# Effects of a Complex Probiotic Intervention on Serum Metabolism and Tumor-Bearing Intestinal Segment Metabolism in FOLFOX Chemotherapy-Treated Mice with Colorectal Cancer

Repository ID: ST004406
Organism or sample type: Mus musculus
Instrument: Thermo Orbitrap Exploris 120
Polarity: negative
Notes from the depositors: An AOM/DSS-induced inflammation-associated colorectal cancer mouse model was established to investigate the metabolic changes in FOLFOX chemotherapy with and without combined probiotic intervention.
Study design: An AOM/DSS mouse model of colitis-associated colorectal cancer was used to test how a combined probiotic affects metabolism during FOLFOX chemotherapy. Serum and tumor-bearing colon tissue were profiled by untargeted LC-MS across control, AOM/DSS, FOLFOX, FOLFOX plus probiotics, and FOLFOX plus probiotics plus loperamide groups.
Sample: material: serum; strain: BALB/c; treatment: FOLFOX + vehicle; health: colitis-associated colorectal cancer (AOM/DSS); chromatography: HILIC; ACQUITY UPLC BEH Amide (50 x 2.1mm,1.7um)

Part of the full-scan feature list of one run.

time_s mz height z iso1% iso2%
157 258.055 1.1e5 - - -
157 252.062 8.4e4 - - -
157 301.058 7.8e4 - - -
157 220.082 7.7e4 - - -
157 241.038 6.2e4 - - -
157 225.064 6.2e4 - - -
157 338.087 5.8e4 - - -
157 157.025 5.4e4 - - -
157 382.134 5.3e4 - - -
157 208.118 5.2e4 - - -
157 172.957 4.7e4 - - -
157 361.071 4.1e4 - - -
157 163.024 3.6e4 - - -
157 134.047 3.0e4 - - -
157 140.035 3.0e4 - - -
157 209.154 2.9e4 - - -
157 240.035 2.9e4 - - -
157 412.182 2.4e4 - - -
157 179.055 1.1e6 1 7 -
157 366.108 8.7e5 - - -
157 215.032 6.9e5 1 10 31
157 101.024 5.3e5 - - -
157 158.082 5.2e5 - - -
157 293.207 3.0e5 - - -
157 288.075 2.9e5 1 14 -
157 212.090 2.7e5 - - -
157 319.090 2.2e5 - - -
157 310.150 2.2e5 - - -
157 277.073 2.0e5 - - -
157 87.020 1.8e5 - - -
157 451.089 1.8e5 1 23 -
157 154.036 1.8e5 - - -
157 383.144 1.7e5 - - -
157 333.058 1.7e5 - - -
157 228.063 1.3e5 - - -
157 244.082 1.2e5 - - -
157 262.092 1.2e5 - - -
157 469.099 1.1e5 - - -
157 306.085 1.1e5 - - -
157 99.008 1.1e5 - - -
157 269.087 9.8e4 - - -
157 296.226 9.3e4 - - -
157 365.088 9.2e4 - - -
157 408.130 9.0e4 - - -
157 272.098 8.2e4 - - -
157 291.094 8.2e4 - - -
157 131.084 8.2e4 - - -
157 337.094 7.6e4 - - -
157 313.168 6.9e4 - - -
157 324.092 6.8e4 - - -
157 267.082 6.6e4 - - -
157 217.061 5.9e4 - - -
157 132.099 5.3e4 - - -
157 225.108 5.3e4 - - -
157 113.035 5.0e4 - - -
157 209.066 5.0e4 - - -
157 217.118 5.0e4 - - -
157 232.064 4.8e4 - - -
157 374.144 4.8e4 - - -
157 450.092 4.6e4 - - -
157 171.040 4.5e4 - - -
157 188.082 4.3e4 - - -
157 335.078 4.1e4 - - -
157 217.107 3.4e4 - - -
157 239.059 3.3e4 - - -
157 253.056 2.8e4 - - -
157 186.076 2.6e4 - - -
157 213.185 2.4e4 - - -
158 439.192 4.4e5 - - -
158 189.066 2.3e5 - - -
158 165.033 2.3e5 - - -
158 200.092 1.8e5 - - -
158 71.014 1.1e5 - - -
158 234.998 1.1e5 - - -
158 237.972 9.6e4 - - -
158 112.040 7.6e4 - - -
158 249.025 6.3e4 - - -
158 338.145 6.0e4 - - -
158 316.118 5.7e4 - - -
158 473.238 5.4e4 - - -
158 276.076 4.4e4 - - -
158 285.093 4.2e4 - - -
158 145.098 3.5e4 - - -
158 235.121 2.9e4 - - -
158 199.010 2.8e4 - - -
158 99.021 2.6e4 - - -
158 143.021 2.4e4 - - -
159 398.165 1.8e6 1 17 -
159 176.092 8.6e5 1 8 -
159 88.040 3.1e5 - - -
159 384.197 2.8e5 1 17 -
159 481.202 2.5e5 - - -
159 372.105 2.3e5 - - -
159 283.029 2.3e5 - - -
159 129.019 1.7e5 - - -
159 219.100 1.6e5 - - -
159 185.012 1.5e5 - - -
159 244.099 1.5e5 - - -
159 102.056 1.4e5 - - -
159 146.082 1.3e5 - - -
159 410.146 1.2e5 - - -
159 207.077 1.0e5 - - -
159 193.035 9.4e4 - - -
159 306.129 8.6e4 - - -
159 256.076 8.4e4 - - -
159 481.235 8.1e4 - - -
159 267.123 7.7e4 - - -
159 316.080 7.6e4 - - -
159 282.032 5.1e4 - - -
159 122.024 5.0e4 - - -
159 387.140 5.0e4 - - -
159 154.062 4.8e4 - - -
159 396.149 4.7e4 - - -
159 114.019 4.7e4 - - -
159 102.031 4.2e4 - - -
159 155.020 3.4e4 - - -
159 102.019 3.3e4 - - -
159 165.040 3.0e4 - - -
159 228.204 2.8e4 - - -
159 235.083 2.6e4 - - -
159 242.220 2.5e4 - - -
159 322.076 7.2e5 1 11 -
159 303.080 6.6e5 1 13 -
159 406.151 4.2e5 - - -
159 300.105 3.4e5 - - -
159 428.176 3.2e5 1 21 -
159 392.118 2.9e5 - - -
159 254.079 2.6e5 - - -
159 321.080 1.7e5 1 15 49
159 319.054 1.2e5 - - -
159 128.071 1.2e5 - - -
159 410.129 1.1e5 - - -
159 497.197 1.1e5 - - -
159 159.056 1.1e5 - - -
159 457.235 8.8e4 - - -
159 635.282 8.6e4 - - -
159 190.050 8.3e4 - - -
159 364.123 7.4e4 - - -
159 318.028 7.1e4 - - -
159 199.058 5.5e4 - - -
159 363.140 5.2e4 - - -
159 396.118 4.5e4 - - -
159 200.103 3.9e4 - - -
159 227.139 3.9e4 - - -
159 103.003 3.7e4 - - -
159 236.991 2.8e4 - - -
160 188.092 2.0e5 - - -
160 397.114 1.6e5 - - -
160 219.977 8.7e4 - - -
160 247.039 4.0e4 - - -
160 295.263 2.5e4 - - -
161 381.083 1.7e5 - - -
161 332.153 1.1e5 - - -
161 245.042 1.0e5 - - -
161 228.993 4.7e4 - - -
161 380.087 4.5e4 - - -
161 112.988 3.8e4 - - -
161 434.238 3.7e4 - - -
161 871.688 2.5e4 - - -
162 325.088 1.5e6 1 10 2
162 272.061 4.9e5 1 9 -
162 164.021 5.1e4 - - -
162 279.046 3.5e4 - - -
162 181.047 1.7e6 1 6 -
162 244.043 1.1e6 - - -
162 299.072 7.4e5 1 9 -
162 254.014 7.2e5 1 7 -
162 138.042 1.8e5 - - -
162 272.053 9.8e4 - - -
162 311.222 5.0e4 - - -
162 274.050 3.8e4 - - -
162 236.077 3.3e4 - - -
162 148.970 3.0e4 - - -
162 303.094 2.8e4 - - -
163 433.235 1.4e5 - - -
163 330.137 1.3e5 - - -
163 277.118 8.8e4 - - -
163 240.098 5.5e4 - - -
163 330.030 4.6e4 - - -
163 370.078 4.4e4 - - -
164 409.235 8.2e4 - - -
164 130.093 6.1e4 - - -
164 139.026 9.8e5 - - -
164 209.948 7.9e5 1 12 15
164 364.086 2.0e5 - - -
164 419.115 9.1e4 - - -
164 225.926 5.2e4 - - -
164 572.980 4.5e4 - - -
164 356.170 3.1e4 - - -
164 136.891 2.5e4 - - -
165 116.035 1.8e6 - - -
165 165.005 9.3e5 1 8 -
165 387.052 7.7e5 1 10 -
165 267.009 6.2e5 1 7 -
165 403.026 4.0e5 - - -
165 160.061 3.9e5 - - -
165 488.003 2.9e5 - - -
165 608.046 2.7e5 - - -
165 472.029 2.5e5 - - -
165 592.073 2.3e5 - - -
165 259.012 2.3e5 - - -
165 183.028 1.7e5 - - -
165 74.024 1.6e5 - - -
165 282.983 1.1e5 - - -
165 749.905 9.8e4 - - -
165 461.126 8.3e4 - - -
165 134.894 7.8e4 - - -
165 503.977 7.7e4 - - -
165 445.131 7.3e4 - - -
165 463.038 6.0e4 - - -
165 279.089 5.0e4 - - -
165 469.055 4.8e4 - - -
165 545.040 4.6e4 - - -
165 299.967 4.3e4 - - -
165 425.010 4.1e4 - - -
165 342.995 4.0e4 - - -
165 242.015 3.7e4 - - -
165 485.028 3.3e4 - - -
165 351.986 3.3e4 - - -
165 409.033 3.2e4 - - -
165 291.990 3.0e4 - - -
166 181.071 6.7e5 1 6 -
166 244.066 3.9e5 1 7 -
166 217.047 2.8e5 - - -
166 340.020 1.8e5 - - -
166 144.066 1.2e5 - - -
166 229.119 9.2e4 - - -
166 397.114 7.9e4 - - -
166 235.082 4.9e4 - - -
166 460.984 3.4e4 - - -
166 133.050 3.1e4 - - -
166 369.120 9.3e5 1 13 -
166 179.020 3.0e5 - - -
166 368.123 2.5e5 - - -
166 414.234 1.6e5 - - -
166 328.121 1.1e5 - - -
166 234.975 9.9e4 - - -
166 296.097 7.2e4 - - -
166 349.050 5.5e4 - - -
166 339.091 5.5e4 - - -
166 140.029 5.3e4 - - -
166 239.990 4.6e4 - - -
166 224.004 3.9e4 - - -
166 437.997 3.7e4 - - -
166 572.125 3.6e4 - - -
167 130.050 5.7e5 - - -
167 96.020 1.8e5 - - -
167 219.048 1.3e5 - - -
167 232.118 1.2e5 - - -
167 264.034 9.7e4 - - -
167 127.026 8.3e4 - - -
167 151.006 8.1e4 - - -
167 422.023 7.3e4 - - -
167 182.023 5.2e4 - - -
167 313.168 3.9e4 - - -
167 519.999 3.6e4 - - -
167 219.007 3.6e4 - - -
167 319.227 3.0e4 - - -
167 158.939 2.7e4 - - -
167 204.055 2.4e4 - - -
168 71.014 1.4e6 - - -
168 269.087 7.9e5 1 9 -
168 310.150 3.8e5 1 12 -
168 278.087 3.3e5 - - -
168 344.134 3.0e5 - - -
168 299.005 2.2e5 - - -
168 240.080 1.5e5 - - -
168 243.098 1.4e5 - - -
168 298.069 1.4e5 - - -
168 208.028 1.4e5 - - -
168 156.052 1.1e5 - - -
168 283.097 1.0e5 - - -
168 130.998 8.5e4 - - -
168 229.144 8.4e4 - - -
168 174.992 8.3e4 - - -
168 192.029 6.9e4 - - -
168 246.074 6.6e4 - - -
168 223.019 6.5e4 - - -
168 265.068 6.0e4 - - -
168 478.985 5.4e4 - - -
168 321.079 5.0e4 - - -
168 158.988 4.8e4 - - -
168 116.972 4.7e4 - - -
168 321.066 4.6e4 - - -
168 261.058 4.6e4 - - -
168 314.979 4.4e4 - - -
168 383.993 3.3e4 - - -
168 157.994 3.1e4 - - -
168 202.987 3.1e4 - - -
168 277.032 2.8e4 - - -
169 547.167 1.5e6 1 21 6
169 546.171 4.0e5 - - -
169 314.064 2.5e5 - - -
169 359.118 1.9e5 - - -
169 381.008 1.1e5 - - -
169 311.060 1.0e5 - - -
169 115.003 9.4e4 - - -
169 267.082 8.5e4 - - -
169 463.092 8.4e4 - - -
169 253.055 6.8e4 - - -
169 473.238 6.4e4 - - -
169 337.054 6.1e4 - - -
169 396.982 5.8e4 - - -
169 225.061 5.7e4 - - -
169 119.947 5.4e4 - - -
169 463.010 5.2e4 - - -
169 282.032 4.6e4 - - -
169 153.016 4.4e4 - - -
169 281.087 4.0e4 - - -
169 302.018 4.0e4 - - -
169 203.029 2.9e4 - - -
169 305.022 2.8e4 - - -
169 341.083 1.8e6 1 13 -
169 328.106 8.5e5 - - -
169 147.066 2.4e5 - - -
169 283.029 2.0e5 - - -
169 229.007 1.8e5 - - -
169 129.030 1.4e5 - - -
169 243.134 1.2e5 - - -
169 260.077 1.2e5 - - -
169 452.080 1.1e5 - - -
169 307.083 1.1e5 - - -
169 309.092 1.1e5 - - -
169 316.060 9.4e4 - - -
169 220.995 7.7e4 - - -
169 89.027 6.4e4 - - -
169 243.048 6.1e4 - - -
169 554.257 5.2e4 - - -
169 86.024 5.1e4 - - -
169 425.123 4.7e4 - - -
169 236.970 4.3e4 - - -
169 132.038 3.7e4 - - -
169 238.993 3.6e4 - - -
169 226.033 3.4e4 - - -
169 325.077 3.0e4 - - -
169 84.951 2.9e4 - - -
170 211.000 1.1e6 - - -
170 302.072 2.6e5 - - -
170 132.867 1.4e5 - - -
170 87.020 1.3e5 - - -
170 134.865 1.0e5 - - -
170 235.118 9.4e4 - - -
170 398.122 6.6e4 - - -
170 255.250 5.0e4 - - -
170 155.020 3.2e4 - - -
171 148.043 1.5e6 - - -
171 126.002 1.3e6 - - -
171 201.025 9.9e5 1 13 -
171 277.073 3.7e5 - - -
171 105.037 3.0e5 - - -
171 155.001 1.7e5 - - -
171 276.076 1.0e5 - - -
171 365.088 6.9e4 - - -
171 437.290 5.3e4 - - -
171 126.905 5.2e4 - - -
171 331.263 3.6e4 - - -
171 387.106 3.3e5 - - -
171 215.103 2.6e5 - - -
171 137.035 1.5e5 - - -
171 773.055 1.1e5 - - -
171 99.008 9.0e4 - - -
171 395.098 8.0e4 - - -
171 323.078 4.7e4 - - -
171 279.982 4.2e4 - - -
171 306.251 4.2e4 - - -
171 105.989 3.5e4 - - -
172 415.144 1.9e5 - - -
172 423.130 1.7e5 - - -
172 331.011 8.2e4 - - -
172 87.045 8.0e4 - - -
172 88.004 6.2e4 - - -
172 270.251 4.6e4 - - -
172 316.033 3.6e4 - - -
173 1124.120 1.6e6 1 76 57
173 125.006 1.2e6 - - -
173 1061.613 9.3e5 - - -
173 936.599 8.8e5 2 67 -
173 1186.627 7.0e5 - - -
173 281.995 6.2e5 1 7 -
173 811.585 6.0e5 2 50 -
173 1124.621 5.9e5 2 210 -
173 374.035 5.8e5 - - -
173 874.593 5.5e5 1 75 25
173 1062.113 5.5e5 2 190 -
173 125.004 5.3e5 - - -
173 812.584 4.9e5 1 35 -
173 999.607 4.1e5 1 91 45
173 1187.128 4.0e5 2 216 -
173 877.090 3.6e5 1 56 -
173 253.107 2.1e5 - - -
173 813.085 2.1e5 2 83 -
173 1128.115 1.8e5 - - -
173 1136.110 1.6e5 2 71 -
173 266.018 1.4e5 - - -
173 97.122 1.4e5 - - -
173 83.231 1.3e5 - - -
173 81.953 1.2e5 - - -
173 106.980 1.0e5 - - -
173 309.279 9.1e4 - - -
173 1145.096 8.5e4 - - -
